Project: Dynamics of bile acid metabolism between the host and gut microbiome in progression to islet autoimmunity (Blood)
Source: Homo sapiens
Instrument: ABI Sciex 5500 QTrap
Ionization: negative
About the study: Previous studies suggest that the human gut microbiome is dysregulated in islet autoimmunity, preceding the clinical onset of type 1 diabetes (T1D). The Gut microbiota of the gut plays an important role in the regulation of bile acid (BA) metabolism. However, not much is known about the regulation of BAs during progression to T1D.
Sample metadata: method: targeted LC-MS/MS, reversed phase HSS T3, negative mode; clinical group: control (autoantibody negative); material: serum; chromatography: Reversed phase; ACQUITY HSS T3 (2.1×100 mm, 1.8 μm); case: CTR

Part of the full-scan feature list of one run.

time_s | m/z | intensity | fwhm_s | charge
211 | 74.002 | 8.4e1 | 7 | -
223 | 106.902 | 1.5e2 | 6 | -
225 | 106.904 | 1.8e2 | 4 | -
225 | 74.002 | 7.7e1 | 4 | -
239 | 74.002 | 1.5e2 | 4 | -
243 | 106.903 | 1.9e4 | 4 | -
243 | 106.900 | 1.8e4 | 4 | -
243 | 106.902 | 1.8e4 | 4 | -
243 | 106.904 | 1.7e4 | 4 | -
255 | 106.903 | 1.7e3 | 6 | -
255 | 106.905 | 1.6e3 | 6 | -
257 | 106.904 | 1.6e3 | 6 | -
257 | 106.906 | 1.5e3 | 6 | -
257 | 106.900 | 1.5e3 | 6 | -
257 | 106.902 | 1.5e3 | 6 | -
262 | 80.002 | 1.5e2 | 5 | -
266 | 74.003 | 1.4e3 | 4 | -
272 | 74.003 | 7.7e1 | 3 | -
273 | 106.905 | 1.0e2 | 4 | -
277 | 106.905 | 1.5e2 | 7 | -
279 | 106.900 | 9.1e1 | 5 | -
284 | 106.906 | 1.8e2 | 4 | -
288 | 106.902 | 1.8e2 | 9 | -
290 | 106.905 | 1.5e2 | 5 | -
295 | 74.003 | 1.3e4 | 5 | -
295 | 74.004 | 1.2e4 | 4 | -
296 | 80.002 | 7.4e2 | 8 | -
296 | 80.003 | 7.2e2 | 5 | -
299 | 106.905 | 1.7e2 | 5 | -
300 | 106.906 | 1.7e2 | 6 | -
308 | 80.003 | 6.7e2 | 6 | -
308 | 106.901 | 3.4e3 | 4 | -
308 | 80.002 | 8.6e2 | 6 | -
309 | 106.906 | 2.7e3 | 3 | -
309 | 74.006 | 7.5e2 | 3 | -
309 | 74.005 | 6.2e2 | 4 | -
309 | 74.004 | 5.8e2 | 4 | -
316 | 74.005 | 1.6e2 | 3 | -
319 | 80.002 | 4.4e3 | 4 | -
320 | 80.003 | 4.1e3 | 14 | -
322 | 106.900 | 2.5e3 | 10 | -
325 | 106.901 | 3.0e4 | 4 | -
325 | 106.907 | 2.8e4 | 4 | -
330 | 74.006 | 2.5e2 | 9 | -
332 | 74.005 | 1.0e2 | 10 | -
333 | 74.007 | 1.7e2 | 8 | -
334 | 74.004 | 1.5e2 | 7 | -
347 | 74.008 | 3.1e4 | 5 | -
347 | 74.009 | 2.9e4 | 4 | -
347 | 74.007 | 2.8e4 | 5 | -
348 | 74.006 | 2.8e4 | 5 | -
348 | 74.005 | 2.8e4 | 5 | -
356 | 106.907 | 3.6e2 | 6 | -
358 | 80.004 | 1.3e4 | 4 | -
358 | 106.900 | 7.6e3 | 4 | -
365 | 74.008 | 8.2e2 | 4 | -
365 | 74.009 | 7.8e2 | 5 | -
365 | 74.007 | 6.9e2 | 5 | -
365 | 74.006 | 9.1e2 | 4 | -
368 | 106.907 | 2.1e2 | 7 | -
386 | 80.004 | 8.2e2 | 5 | -
391 | 74.010 | 4.5e2 | 4 | -
391 | 74.011 | 2.6e2 | 5 | -
397 | 74.010 | 3.0e2 | 6 | -
398 | 74.011 | 2.1e2 | 5 | -
411 | 331.200 | 6.8e1 | 6 | -
420 | 74.012 | 6.0e3 | 4 | -
420 | 74.011 | 5.7e3 | 5 | -
421 | 74.010 | 6.0e3 | 5 | -
439 | 74.012 | 4.9e4 | 4 | -
439 | 74.011 | 4.6e4 | 4 | -
441 | 80.005 | 1.8e2 | 11 | -
462 | 74.002 | 1.8e2 | 3 | -
462 | 74.012 | 1.2e2 | 5 | -
469 | 80.005 | 2.6e2 | 4 | -
470 | 387.201 | 1.1e2 | 4 | -
471 | 387.200 | 3.3e1 | 6 | -
475 | 74.003 | 6.5e4 | 4 | -
488 | 387.201 | 7.1e2 | 5 | -
489 | 80.005 | 4.4e2 | 13 | -
493 | 123.100 | 8.9e1 | 12 | -
499 | 371.200 | 3.5e3 | 6 | -
500 | 387.201 | 2.1e2 | 8 | -
504 | 387.200 | 2.0e2 | 4 | -
513 | 74.003 | 1.7e2 | 6 | -
521 | 123.100 | 3.1e3 | 4 | -
522 | 371.200 | 7.0e1 | 14 | -
526 | 74.004 | 7.7e2 | 5 | -
542 | 74.005 | 2.1e2 | 4 | -
543 | 74.004 | 2.3e2 | 4 | -
549 | 74.005 | 9.0e1 | 9 | -
552 | 375.300 | 2.0e2 | 4 | -
552 | 375.301 | 1.8e2 | 4 | -
553 | 74.005 | 9.0e1 | 9 | -
555 | 74.004 | 1.3e2 | 5 | -
565 | 389.200 | 5.2e2 | 5 | -
568 | 74.004 | 1.2e2 | 5 | -
568 | 375.301 | 6.5e1 | 4 | -
568 | 74.005 | 1.3e2 | 5 | -
582 | 375.301 | 2.4e1 | 5 | -
598 | 389.200 | 2.1e4 | 5 | -
598 | 391.300 | 6.8e3 | 5 | -
599 | 391.304 | 6.5e3 | 6 | -
599 | 375.301 | 7.3e1 | 4 | -
616 | 391.305 | 3.5e3 | 7 | -
638 | 395.300 | 1.6e5 | 6 | -
638 | 343.200 | 5.8e1 | 8 | -
639 | 391.303 | 3.8e4 | 6 | -
639 | 391.300 | 3.7e4 | 6 | -
639 | 391.305 | 3.5e4 | 6 | -
643 | 343.200 | 7.0e1 | 4 | -
654 | 74.002 | 2.4e2 | 5 | -
667 | 347.100 | 1.1e4 | 6 | -
667 | 343.200 | 4.0e4 | 5 | -
677 | 74.002 | 3.5e6 | 4 | -
714 | 391.308 | 5.2e4 | 6 | -
714 | 391.307 | 4.9e4 | 5 | -
716 | 391.306 | 5.2e4 | 5 | -
717 | 389.300 | 7.8e3 | 19 | -
857 | 395.302 | 4.6e4 | 7 | -
858 | 391.302 | 4.0e6 | 7 | -
858 | 395.301 | 7.0e4 | 7 | -
859 | 391.301 | 1.1e6 | 7 | -
885 | 395.302 | 8.9e4 | 7 | -
1048 | 379.300 | 2.6e3 | 5 | -
1056 | 375.300 | 1.2e4 | 28 | -
1066 | 379.300 | 1.5e5 | 4 | -
